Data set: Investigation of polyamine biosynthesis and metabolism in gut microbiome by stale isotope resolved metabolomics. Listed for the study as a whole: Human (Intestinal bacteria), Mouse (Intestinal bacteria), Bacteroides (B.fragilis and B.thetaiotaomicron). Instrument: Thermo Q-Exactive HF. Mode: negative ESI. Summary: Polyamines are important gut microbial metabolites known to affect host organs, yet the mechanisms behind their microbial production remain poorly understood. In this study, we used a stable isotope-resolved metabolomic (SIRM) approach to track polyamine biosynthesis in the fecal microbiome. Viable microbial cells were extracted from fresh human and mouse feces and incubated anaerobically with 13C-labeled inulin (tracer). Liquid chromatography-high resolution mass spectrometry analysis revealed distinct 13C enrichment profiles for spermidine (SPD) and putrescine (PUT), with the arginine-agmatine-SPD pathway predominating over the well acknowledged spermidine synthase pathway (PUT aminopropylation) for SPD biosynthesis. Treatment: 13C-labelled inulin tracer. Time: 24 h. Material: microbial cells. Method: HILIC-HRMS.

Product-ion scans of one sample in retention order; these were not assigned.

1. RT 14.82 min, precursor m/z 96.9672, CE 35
78.9568:100 96.9673:19

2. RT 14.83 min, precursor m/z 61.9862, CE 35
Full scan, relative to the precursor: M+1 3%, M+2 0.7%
60.9910:100 61.9863:46

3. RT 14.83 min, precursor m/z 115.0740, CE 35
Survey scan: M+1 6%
59.0118:3 71.0117:17 83.0116:26 115.0741:100

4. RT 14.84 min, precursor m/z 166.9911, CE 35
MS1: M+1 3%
68.9936:100 166.9913:6

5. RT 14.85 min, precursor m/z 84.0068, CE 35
52.7542:71 53.1707:100 57.8668:85

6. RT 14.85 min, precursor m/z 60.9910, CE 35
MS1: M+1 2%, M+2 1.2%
60.9911:100

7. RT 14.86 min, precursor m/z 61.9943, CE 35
60.9911:100 61.9863:61

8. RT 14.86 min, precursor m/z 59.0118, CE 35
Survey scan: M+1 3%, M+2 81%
59.0118:100

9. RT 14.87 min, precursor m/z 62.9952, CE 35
61.9863:100 62.9953:8

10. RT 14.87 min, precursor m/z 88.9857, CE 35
59.0117:5 60.9910:100 73.0091:5 88.9857:62

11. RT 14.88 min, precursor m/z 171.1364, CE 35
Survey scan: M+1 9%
96.9578:1 99.9231:1 127.0740:8 171.1366:100

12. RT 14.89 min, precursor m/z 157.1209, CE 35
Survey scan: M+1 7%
78.9569:1 90.9690:8 97.0634:2 113.0584:1 157.1208:100

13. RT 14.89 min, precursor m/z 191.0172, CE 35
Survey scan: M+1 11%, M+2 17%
57.0325:6 73.0273:15 75.0430:11 85.0272:32 87.0065:47 111.0064:100 112.0102:7 120.0432:10 121.0270:7 129.0166:8 164.0327:6 180.0405:4 191.0173:17

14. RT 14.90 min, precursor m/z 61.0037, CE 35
60.9911:100

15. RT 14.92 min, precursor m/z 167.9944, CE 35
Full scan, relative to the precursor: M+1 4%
68.9936:100

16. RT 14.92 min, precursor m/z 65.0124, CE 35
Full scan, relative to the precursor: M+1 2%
63.9905:1 64.0045:1 65.0124:100

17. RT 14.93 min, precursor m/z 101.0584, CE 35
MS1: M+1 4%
56.9938:8 60.9910:2 61.9864:4 73.0272:1 101.0584:100

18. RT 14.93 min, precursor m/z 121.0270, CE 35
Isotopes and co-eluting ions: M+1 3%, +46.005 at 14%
93.0323:100 121.0270:37

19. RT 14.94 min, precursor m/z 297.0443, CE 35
92.9994:4 149.0071:90 150.0068:7 223.0258:6 264.9821:54 265.9825:9 281.0133:29 282.0146:5 282.9926:11 297.0444:100

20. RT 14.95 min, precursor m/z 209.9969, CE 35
68.9936:100 104.0959:12 104.9935:30 112.9348:20 121.0274:17 126.1475:13 138.9845:17 142.9899:29 166.0522:73 166.9912:27 170.9852:22

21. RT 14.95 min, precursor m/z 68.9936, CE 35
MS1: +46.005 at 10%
68.9936:100

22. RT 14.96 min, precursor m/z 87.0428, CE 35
57.0325:1 87.0428:100

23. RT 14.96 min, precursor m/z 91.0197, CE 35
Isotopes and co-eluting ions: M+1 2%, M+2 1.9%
59.9653:5 74.9885:100 75.9599:5 91.0198:27

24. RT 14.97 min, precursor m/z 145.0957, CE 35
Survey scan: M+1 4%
56.9935:1 78.9566:1 97.0748:1 102.0535:3 128.0327:1 145.0957:100

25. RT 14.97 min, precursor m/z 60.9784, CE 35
60.9910:100

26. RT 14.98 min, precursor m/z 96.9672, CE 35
78.9568:100 96.9673:20

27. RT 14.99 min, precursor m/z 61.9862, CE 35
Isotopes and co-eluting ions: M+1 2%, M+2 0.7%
60.9911:100 61.9863:57

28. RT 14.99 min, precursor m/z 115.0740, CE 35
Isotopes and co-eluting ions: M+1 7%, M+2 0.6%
59.0118:1 71.0116:18 71.0481:1 83.0116:21 115.0740:100

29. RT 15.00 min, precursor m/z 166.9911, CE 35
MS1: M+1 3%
68.9936:100 166.9911:6

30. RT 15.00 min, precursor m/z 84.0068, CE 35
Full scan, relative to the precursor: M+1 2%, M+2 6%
57.9912:93 63.3405:81 66.4343:100
